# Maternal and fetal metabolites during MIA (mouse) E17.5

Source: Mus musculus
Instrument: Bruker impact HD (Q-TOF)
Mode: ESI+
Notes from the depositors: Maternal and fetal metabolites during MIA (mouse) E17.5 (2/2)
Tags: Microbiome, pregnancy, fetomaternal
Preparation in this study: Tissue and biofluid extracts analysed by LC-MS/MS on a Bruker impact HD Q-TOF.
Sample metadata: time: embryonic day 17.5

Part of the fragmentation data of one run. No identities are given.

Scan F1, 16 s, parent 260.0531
mz,intensity
86.0989,11
115.0617,5
118.0881,8
123.0603,6
129.1003,9
137.0431,6
144.1037,8
161.0294,6
165.0854,6
172.0714,5
178.1006,5
179.1221,5
181.0972,5
197.0935,7
200.0912,9
212.0934,6
215.1362,5
216.1148,11
219.0358,5
241.0918,7
243.1393,5
244.0992,8
244.1206,10
247.0626,5
258.0988,5
258.1512,7
258.1806,7
260.0526,100

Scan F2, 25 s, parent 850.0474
mz,intensity
173.9926,2
226.9207,2
246.9157,4
276.1225,2
299.9240,2
301.0422,2
339.9356,2
359.9578,2
423.0197,3
431.9483,2
432.9204,2
482.0198,5
505.3563,2
563.9688,5
608.0814,2
629.5295,3
656.0031,4
675.9883,9
708.0517,2
717.2700,2
777.4473,2
806.8036,2
807.8807,3
808.0000,100
809.0000,15
809.9429,2
810.0153,3
850.0473,20

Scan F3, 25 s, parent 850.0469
mz,intensity
137.0487,3
175.0011,3
175.9850,5
299.9741,3
315.0788,3
329.9793,3
339.9343,3
371.9050,3
411.9373,4
439.9919,3
451.9596,4
456.9471,3
550.2371,4
563.9608,5
567.7988,3
575.9415,3
604.9207,3
643.9221,3
655.9867,4
675.9800,14
731.9682,3
734.5553,5
767.9486,3
790.0023,4
807.9105,5
807.9977,100
808.9998,18
850.0418,39

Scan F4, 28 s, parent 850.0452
mz,intensity
171.8591,3
220.9841,3
227.9178,4
234.9677,3
248.9129,4
249.9000,4
270.8885,3
299.9319,6
300.9523,3
333.9698,3
411.9463,3
460.9803,5
523.9523,5
543.9731,3
563.9600,7
564.9402,4
580.9489,3
583.9797,4
655.9771,5
664.3729,3
675.9844,17
676.9938,4
677.9865,5
807.3795,3
807.9090,3
808.0005,100
808.9964,10
850.0541,19

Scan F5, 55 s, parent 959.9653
mz,intensity
144.1667,10
175.0375,8
206.9756,10
302.0005,11
319.9399,8
341.0532,12
367.1577,9
425.9120,9
445.1631,21
483.0483,7
490.9403,9
586.9312,7
612.0036,10
620.9036,10
650.4077,7
671.9399,7
679.0231,9
700.0516,7
713.5181,14
741.7762,9
760.0821,7
807.9935,7
826.9632,11
837.2396,10
922.0101,13
940.6256,10
957.9899,100
959.9699,69

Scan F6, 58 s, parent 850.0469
mz,intensity
162.9603,3
173.9927,4
227.9581,3
247.9348,3
250.0197,3
254.9572,3
267.9934,3
275.9741,5
355.0091,3
361.1141,3
363.9473,4
429.9707,4
431.9424,5
432.9226,3
449.9547,3
452.9324,3
572.0583,3
576.7595,3
581.9817,4
583.9741,8
634.1866,5
655.9824,4
675.9785,17
695.9844,4
807.9990,100
808.0768,12
808.9926,20
850.0495,44

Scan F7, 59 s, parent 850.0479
mz,intensity
175.9851,3
182.9683,2
227.9268,4
245.9297,3
287.9514,3
297.9368,2
299.9278,2
321.9400,2
322.9303,3
327.9815,3
337.9346,2
347.9866,2
359.9433,2
411.9249,4
460.9295,2
502.0950,3
543.9726,4
563.9189,3
594.4449,2
635.9683,4
675.9803,10
676.0282,3
697.0022,3
787.9742,3
807.9992,100
809.0120,15
846.1317,2
850.0485,28

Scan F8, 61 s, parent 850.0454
mz,intensity
211.1472,3
236.9604,5
243.9394,5
319.9351,4
329.9882,4
371.0032,3
411.9342,3
414.9468,3
431.9569,5
459.0374,3
471.9507,5
475.3952,3
515.1386,3
523.9592,3
563.9608,7
583.9780,4
604.1762,5
607.9190,3
675.9789,10
693.9803,3
730.6233,3
802.5168,3
808.0023,100
808.9945,14
809.0756,4
810.0081,3
810.0347,4
850.0488,19

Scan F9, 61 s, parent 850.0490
mz,intensity
161.0317,4
246.8552,5
248.9125,3
254.9749,4
275.9581,3
299.9205,4
306.0818,3
351.9803,3
359.9499,5
391.9169,3
415.9333,3
434.9488,4
471.9517,4
538.8283,3
543.9705,6
563.9787,5
583.9748,5
658.5221,4
675.9800,14
788.0773,6
804.8207,4
807.9986,100
808.2852,3
808.4307,4
809.0157,13
810.0032,4
811.1572,4
850.0471,37

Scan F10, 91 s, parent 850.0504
mz,intensity
175.9886,3
227.9282,3
230.9221,3
245.9263,3
247.9303,4
248.9145,5
258.9598,4
328.0083,3
337.0898,4
339.9318,4
379.0897,4
391.8769,10
520.2892,4
543.9374,7
563.9614,5
565.5662,4
583.9772,6
593.0333,3
641.0865,4
655.9672,6
676.0014,5
676.9823,5
787.5934,4
808.0053,100
808.1005,4
809.0013,23
839.3636,4
850.0416,34

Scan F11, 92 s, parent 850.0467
mz,intensity
204.0886,3
232.9113,2
234.9635,3
239.0558,3
245.9354,6
276.9659,2
319.9361,5
381.9361,4
392.9101,3
411.9525,3
420.9951,3
451.9546,4
502.2003,3
516.1392,3
523.9385,4
543.9665,5
563.9513,3
583.9664,3
593.9491,3
602.1064,3
636.9667,3
660.6923,4
675.9950,7
808.0031,100
808.2835,3
808.9932,13
833.2122,3
850.0474,18

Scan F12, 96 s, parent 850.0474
mz,intensity
160.9645,5
200.0190,6
234.9616,4
243.9403,4
245.9403,12
289.0704,5
301.1439,4
310.0933,5
339.9400,5
410.0537,5
453.9417,5
461.2803,5
471.9522,6
495.2537,7
543.9661,4
579.3160,5
605.0730,7
638.7323,6
675.9778,10
676.0136,8
693.1199,6
693.9785,9
706.2131,4
807.7731,5
807.9979,100
808.8153,7
809.0114,25
850.0414,38
